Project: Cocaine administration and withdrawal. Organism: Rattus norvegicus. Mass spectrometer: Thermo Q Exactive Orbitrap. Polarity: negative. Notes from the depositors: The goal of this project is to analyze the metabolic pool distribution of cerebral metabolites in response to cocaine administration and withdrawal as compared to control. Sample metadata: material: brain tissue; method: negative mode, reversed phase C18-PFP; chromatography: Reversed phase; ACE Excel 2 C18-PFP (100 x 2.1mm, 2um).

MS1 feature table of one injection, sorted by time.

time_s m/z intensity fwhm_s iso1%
332 945.4 2.2e4 3 -
332 555.5 2.0e4 5 -
332 899.4 1.8e4 4 -
332 931.1 1.6e4 4 -
332 372.3 1.5e4 4 -
332 972.8 1.5e4 5 -
332 651.7 1.3e4 5 -
332 979.1 9.1e3 4 -
332 977.2 8.5e3 3 -
332 840.5 8.5e3 4 -
332 625.6 6.9e3 4 -
332 264.4 6.9e3 4 -
332 926.1 2.3e4 10 -
332 909.3 1.6e4 2 71
332 851.3 1.3e4 4 -
332 965.9 1.2e4 2 -
332 635.6 1.1e4 4 -
332 871.0 1.0e4 6 -
332 993.6 9.3e3 3 -
332 956.1 9.2e3 4 -
332 774.9 8.7e3 2 -
332 995.1 8.1e3 3 -
332 524.5 8.0e3 7 -
332 895.0 7.3e3 3 -
332 794.4 7.3e3 4 -
332 592.8 6.7e3 3 -
332 764.5 6.7e3 4 -
332 727.8 6.4e3 2 -
332 907.6 6.4e3 2 -
332 948.2 5.9e3 4 -
332 934.5 5.8e3 3 -
333 886.6 2.8e4 7 -
333 878.3 2.0e4 2 29
333 959.7 1.9e4 4 -
333 937.6 1.4e4 4 -
333 701.6 1.2e4 6 -
333 565.5 1.2e4 2 -
333 694.5 9.0e3 5 -
333 839.6 8.3e3 4 -
333 239.3 6.0e3 3 -
333 708.3 5.7e3 7 -
333 184.0 2.1e4 6 -
333 942.0 1.8e4 10 -
333 583.8 1.6e4 2 -
333 340.6 1.5e4 2 -
333 605.8 1.4e4 5 -
333 932.9 1.3e4 6 -
333 507.8 1.3e4 3 -
333 254.3 1.2e4 6 -
333 556.7 1.1e4 4 -
333 666.6 9.1e3 3 -
333 705.6 8.2e3 4 -
333 734.4 7.3e3 4 -
333 471.3 7.3e3 5 -
333 201.1 6.2e3 15 -
334 582.0 2.7e4 3 -
334 931.6 1.8e4 3 -
334 599.5 1.3e4 2 -
334 433.4 1.3e4 6 -
334 606.2 1.1e4 3 -
334 813.5 9.8e3 3 -
334 557.9 8.6e3 4 -
334 817.4 8.4e3 4 -
334 940.3 8.3e3 4 -
334 721.4 8.0e3 4 -
334 775.7 6.4e3 4 -
334 400.1 6.3e3 4 -
334 798.0 2.0e4 5 -
334 976.7 1.8e4 2 -
334 975.2 1.8e4 2 65
334 924.4 1.4e4 1 50
334 85.0 1.2e4 4 -
334 537.5 1.1e4 3 -
334 735.0 9.6e3 2 -
334 733.3 9.4e3 3 -
334 654.3 9.3e3 4 -
334 513.3 9.3e3 3 -
334 523.4 8.6e3 11 -
334 387.3 8.1e3 5 -
334 597.3 7.9e3 2 -
334 410.2 2.7e4 2 -
334 583.1 2.3e4 2 -
334 498.4 1.8e4 4 -
334 954.1 1.8e4 5 -
334 806.3 1.7e4 1 -
334 690.6 1.5e4 4 -
334 763.5 1.5e4 4 -
334 943.7 1.5e4 3 -
334 642.4 1.4e4 5 -
334 870.6 1.3e4 5 -
334 652.5 1.1e4 5 -
334 706.4 1.1e4 3 -
334 910.7 1.1e4 4 -
334 986.0 1.1e4 3 -
334 787.1 1.1e4 4 -
334 441.6 9.0e3 4 -
334 822.2 7.9e3 5 -
334 386.4 7.2e3 4 -
334 679.7 6.9e3 2 -
334 343.3 6.3e3 4 -
334 223.1 5.9e3 5 -
335 632.6 3.9e4 10 -
335 431.1 3.7e4 2 -
335 509.6 3.3e4 7 39
335 351.3 3.1e4 2 33
335 664.4 3.0e4 2 -
335 617.5 2.7e4 3 -
335 926.5 2.5e4 7 -
335 968.9 2.4e4 3 -
335 447.4 2.3e4 3 -
335 402.5 2.1e4 2 -
335 773.6 1.9e4 4 -
335 964.6 1.5e4 2 -
335 881.3 1.5e4 4 -
335 536.4 1.5e4 3 -
335 846.6 1.4e4 19 -
335 772.4 1.4e4 5 -
335 787.7 1.4e4 1 -
335 994.0 1.3e4 2 -
335 695.7 1.3e4 1 -
335 804.6 1.2e4 2 -
335 493.4 1.2e4 2 -
335 434.4 1.2e4 4 -
335 829.7 1.2e4 8 -
335 828.8 1.1e4 4 -
335 598.3 1.1e4 4 -
335 779.5 1.0e4 2 -
335 522.3 1.0e4 4 -
335 278.3 1.0e4 2 -
335 572.2 9.6e3 2 -
335 396.4 9.6e3 4 -
335 740.6 9.4e3 7 -
335 671.9 9.2e3 2 -
335 323.4 7.5e3 5 -
335 525.5 7.5e3 5 -
335 189.1 7.5e3 3 -
335 514.6 6.6e3 2 -
335 545.3 5.6e3 4 -
335 398.7 2.2e4 3 -
335 958.8 2.1e4 4 -
335 986.7 1.6e4 3 71
335 947.9 1.6e4 2 -
335 621.6 1.2e4 4 -
335 923.4 1.2e4 5 -
335 741.8 1.2e4 3 63
335 823.0 1.2e4 1 -
335 908.2 1.2e4 6 -
335 487.3 9.2e3 4 -
335 161.1 8.8e3 8 -
335 624.0 7.6e3 5 -
335 692.1 7.4e3 3 -
335 527.8 7.3e3 2 -
335 483.6 6.5e3 4 -
335 540.5 6.3e3 2 -
335 868.8 6.2e3 2 -
336 928.2 2.3e4 7 -
336 89.0 2.2e4 48 -
336 795.3 2.1e4 3 -
336 936.6 2.1e4 4 -
336 687.6 2.0e4 3 -
336 905.8 1.8e4 3 -
336 879.5 1.8e4 3 -
336 399.6 1.7e4 2 -
336 918.1 1.7e4 2 -
336 871.8 1.6e4 3 -
336 600.3 1.5e4 3 -
336 241.2 1.4e4 2 -
336 738.5 1.4e4 3 -
336 423.4 1.3e4 3 -
336 842.2 1.3e4 2 67
336 453.4 6.2e3 4 -
336 754.8 6.1e3 8 -
336 464.7 5.8e3 3 -
336 327.4 2.5e4 4 -
336 337.2 2.3e4 1 -
336 629.9 2.2e4 3 -
336 368.9 2.0e4 2 -
336 505.3 1.9e4 3 -
336 595.4 1.7e4 4 -
336 762.5 1.7e4 2 -
336 730.7 1.4e4 4 -
336 480.4 1.2e4 3 -
336 750.4 1.0e4 11 -
336 684.4 9.8e3 3 -
336 657.6 9.7e3 4 -
336 989.4 9.0e3 11 -
336 683.6 7.0e3 4 -
336 401.1 6.2e3 5 -
336 165.1 5.7e3 4 -
336 367.2 3.3e4 2 -
336 789.7 3.2e4 2 -
336 689.5 2.6e4 9 -
336 932.4 2.6e4 4 -
336 395.4 2.4e4 2 -
336 618.8 2.3e4 3 -
336 692.7 2.2e4 2 32
336 847.6 1.9e4 2 -
336 614.5 1.8e4 3 -
336 959.1 1.8e4 2 -
336 845.5 1.7e4 4 -
336 397.2 1.4e4 3 -
336 393.6 1.4e4 7 -
336 631.3 1.3e4 3 -
336 791.2 1.3e4 3 -
336 304.3 1.1e4 3 -
336 187.1 1.1e4 2 -
336 610.4 1.0e4 3 -
336 419.3 9.7e3 3 -
336 563.5 9.5e3 5 -
336 756.6 8.4e3 5 -
336 843.9 7.8e3 4 -
336 463.6 7.2e3 5 -
336 394.5 6.6e3 4 -
337 412.5 3.5e4 2 32
337 860.0 3.1e4 2 -
337 930.4 3.1e4 5 -
337 945.6 2.5e4 4 -
337 919.9 2.3e4 4 34
337 592.2 2.3e4 1 -
337 526.3 2.2e4 1 -
337 838.5 2.0e4 5 -
337 686.8 2.0e4 2 -
337 720.7 1.8e4 4 -
337 764.6 1.7e4 3 -
337 776.4 1.7e4 4 -
337 962.3 1.7e4 2 75
337 899.0 1.5e4 2 -
337 213.2 1.4e4 5 -
337 935.5 1.3e4 2 -
337 374.8 1.2e4 2 -
337 457.3 9.7e3 2 -
337 880.6 9.0e3 7 -
337 726.6 7.6e3 6 -
337 429.3 7.0e3 6 -
337 387.2 6.3e3 4 -
337 655.8 5.6e3 6 -
337 772.0 3.8e4 2 -
337 938.0 2.7e4 2 83
337 578.1 2.3e4 4 37
337 882.5 2.3e4 7 -
337 225.2 1.6e4 2 -
337 461.3 1.5e4 2 -
337 736.6 1.5e4 5 -
337 369.3 1.2e4 3 -
337 348.6 1.2e4 3 -
337 995.8 1.2e4 2 -
337 845.2 1.1e4 3 -
337 630.7 1.1e4 5 -
337 826.6 1.1e4 5 -
337 950.6 1.0e4 4 -
337 752.2 8.7e3 4 -
337 799.1 8.6e3 2 -
337 801.9 7.3e3 10 -
337 705.4 6.1e3 5 -
337 745.5 6.1e3 4 -
337 504.6 6.0e3 4 -
338 912.3 3.0e4 7 -
338 915.3 2.6e4 5 -
338 848.7 2.3e4 2 -
338 325.4 2.0e4 2 -
338 850.8 1.9e4 2 -
338 944.1 1.8e4 4 -
338 732.6 1.7e4 2 35
338 729.7 1.5e4 6 -
338 735.5 1.5e4 4 -
338 885.9 1.4e4 5 -
338 917.5 1.2e4 3 -
338 820.0 1.2e4 4 -
338 870.1 1.1e4 4 -
338 784.5 1.1e4 6 -
338 596.0 9.7e3 3 -
338 794.1 9.2e3 6 -
338 370.3 8.1e3 9 -
338 907.4 8.0e3 5 -
338 439.4 7.8e3 3 -
338 816.3 7.5e3 2 -
338 371.4 6.6e3 6 -
338 137.1 6.4e3 8 -
338 835.3 2.2e4 2 -
338 943.1 1.6e4 7 -
338 957.4 1.5e4 5 -
338 473.4 1.4e4 15 -
338 981.6 1.4e4 4 -
338 973.3 1.2e4 5 -
338 474.5 8.6e3 4 -
338 821.9 7.5e3 4 -
338 920.6 7.5e3 3 -
338 892.2 7.5e3 3 -
338 928.4 1.9e4 4 -
338 837.6 1.9e4 3 -
338 812.6 1.9e4 5 -
338 972.7 1.6e4 9 -
338 922.9 1.4e4 5 -
338 983.9 1.4e4 7 -
338 455.4 1.1e4 2 -
338 979.0 1.1e4 5 -
338 995.4 9.9e3 6 -
338 183.1 8.9e3 5 -
338 619.7 7.8e3 5 -
338 997.5 7.5e3 5 -
338 577.1 7.1e3 2 -
338 456.4 6.8e3 4 -
338 502.5 6.4e3 4 -
338 623.6 6.1e3 9 -
339 359.4 3.7e4 3 31
339 275.2 3.5e4 2 -
339 849.3 3.2e4 2 -
339 219.3 2.7e4 3 12
339 883.4 2.1e4 3 -
339 257.3 1.9e4 2 -
339 851.5 1.4e4 5 -
339 918.8 1.4e4 2 -
339 324.4 1.3e4 4 -
339 927.9 1.2e4 3 -
339 952.2 1.2e4 3 -
339 960.8 1.2e4 6 -
339 853.5 1.1e4 8 86
339 947.0 1.0e4 6 -
339 967.5 9.7e3 5 -
339 289.2 9.1e3 3 -
339 512.6 7.4e3 3 -
339 940.8 7.3e3 4 -
339 800.1 7.3e3 4 -
339 768.6 6.8e3 4 -
339 924.0 1.6e4 4 -
339 972.1 1.4e4 3 -
339 543.6 8.2e3 3 -
339 550.5 8.1e3 4 -
339 988.0 7.0e3 5 -
339 681.3 6.0e3 2 -
339 753.5 5.9e3 4 -
339 948.4 5.9e3 2 -
340 855.6 1.6e4 3 -
340 926.1 1.5e4 14 -
340 971.2 1.3e4 6 -
340 984.6 9.2e3 6 88
340 407.0 8.9e3 3 -
340 701.7 8.6e3 8 -
340 797.8 7.4e3 2 -
340 669.7 7.1e3 7 -
340 805.6 6.2e3 3 -
340 392.7 3.2e4 5 -
340 849.5 3.0e4 4 -
340 411.4 1.8e4 2 35
340 535.7 1.5e4 3 -
340 690.7 1.5e4 10 -
340 692.0 1.4e4 2 -
340 637.8 1.2e4 3 -
340 951.8 1.2e4 2 70
340 607.3 9.0e3 5 -
340 818.3 8.6e3 8 -
340 709.5 8.5e3 5 -
340 606.2 7.8e3 6 -
340 596.3 7.4e3 3 -
340 806.7 6.9e3 3 -
340 895.7 6.4e3 3 -
340 549.4 5.8e3 2 -
341 415.0 3.6e4 8 -
341 900.2 1.6e4 9 -
341 773.9 1.4e4 9 -
341 959.8 1.4e4 6 -
341 892.5 1.4e4 2 -
341 925.6 1.1e4 4 -
341 379.4 1.1e4 4 -
341 970.1 9.3e3 4 -
341 955.4 8.4e3 2 89
341 708.6 6.8e3 9 -
341 835.6 3.7e4 4 84
341 734.6 1.7e4 8 -
341 828.6 1.4e4 4 -
341 927.0 1.3e4 7 -
341 746.7 1.1e4 2 53
341 962.9 1.1e4 5 -
341 950.2 1.1e4 5 38
341 996.3 9.8e3 3 -
341 813.5 8.7e3 4 -
341 699.7 7.4e3 3 -
341 652.4 7.0e3 3 -
341 800.4 6.3e3 4 -
341 817.8 6.1e3 9 -
341 621.3 5.8e3 2 -
341 580.1 2.2e4 2 -
341 981.2 1.4e4 3 -
341 358.3 8.9e3 2 -
341 907.7 7.8e3 8 -
341 429.1 7.6e3 6 -
341 870.9 7.2e3 5 -
341 910.5 7.0e3 4 -
341 894.2 6.9e3 3 -
341 425.4 6.9e3 3 -
341 998.1 6.4e3 4 -
341 380.5 6.3e3 4 -
341 381.8 6.1e3 4 -
342 856.4 2.0e4 8 -
342 531.5 1.9e4 5 45
342 855.4 1.6e4 4 -
342 991.8 1.5e4 7 -
342 827.5 1.0e4 10 -
342 872.5 9.8e3 4 -
342 337.4 9.7e3 5 -
